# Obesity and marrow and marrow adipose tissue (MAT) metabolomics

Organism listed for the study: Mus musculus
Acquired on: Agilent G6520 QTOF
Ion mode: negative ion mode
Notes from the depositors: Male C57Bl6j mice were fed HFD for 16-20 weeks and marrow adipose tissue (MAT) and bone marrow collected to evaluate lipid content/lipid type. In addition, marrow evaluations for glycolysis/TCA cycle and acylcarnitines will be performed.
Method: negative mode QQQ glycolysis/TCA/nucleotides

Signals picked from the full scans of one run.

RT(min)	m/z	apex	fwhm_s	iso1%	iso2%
19.10	248.047	1.2e3	25	-	-
19.11	284.270	1.5e3	305	-	-
19.11	447.269	1.5e3	22	-	-
19.11	341.037	1.2e3	25	-	-
19.11	208.075	9.1e2	21	-	-
19.11	528.302	8.2e2	7	-	-
19.11	329.929	8.2e2	19	-	-
19.13	784.154	2.0e3	12	38	-
19.13	673.348	1.3e3	60	37	-
19.13	352.858	8.7e2	19	-	-
19.15	250.982	1.8e3	44	-	-
19.15	475.288	9.5e2	13	-	-
19.16	212.932	1.6e3	88	-	-
19.18	408.284	1.1e3	112	-	-
19.18	233.061	1.0e3	17	-	-
19.19	294.891	1.2e3	80	-	-
19.28	518.008	1.1e3	10	-	-
19.29	747.095	1.4e3	8	-	-
19.29	544.006	1.2e3	7	-	-
19.29	435.284	1.1e3	14	-	-
19.31	272.887	1.8e3	12	-	-
19.31	466.029	1.2e3	10	-	-
19.31	208.072	8.5e2	18	-	-
19.34	432.265	8.8e2	11	-	-
19.38	367.894	8.6e2	11	-	-
19.39	136.936	1.2e3	9	-	-
19.39	195.907	1.2e3	14	-	-
19.39	326.022	1.0e3	8	-	-
19.39	459.312	9.0e2	17	-	-
19.39	291.101	8.8e2	36	-	-
19.41	540.059	1.1e3	10	45	-
19.41	476.323	7.9e2	6	-	-
19.43	270.939	1.0e3	9	-	-
19.44	403.000	1.8e3	31	-	-
19.44	516.286	1.0e3	11	-	-
19.44	209.064	1.0e3	14	-	-
19.44	663.355	9.9e2	12	-	-
19.46	211.933	1.7e3	55	-	-
19.46	474.258	1.1e3	21	-	-
19.46	304.070	8.6e2	11	-	-
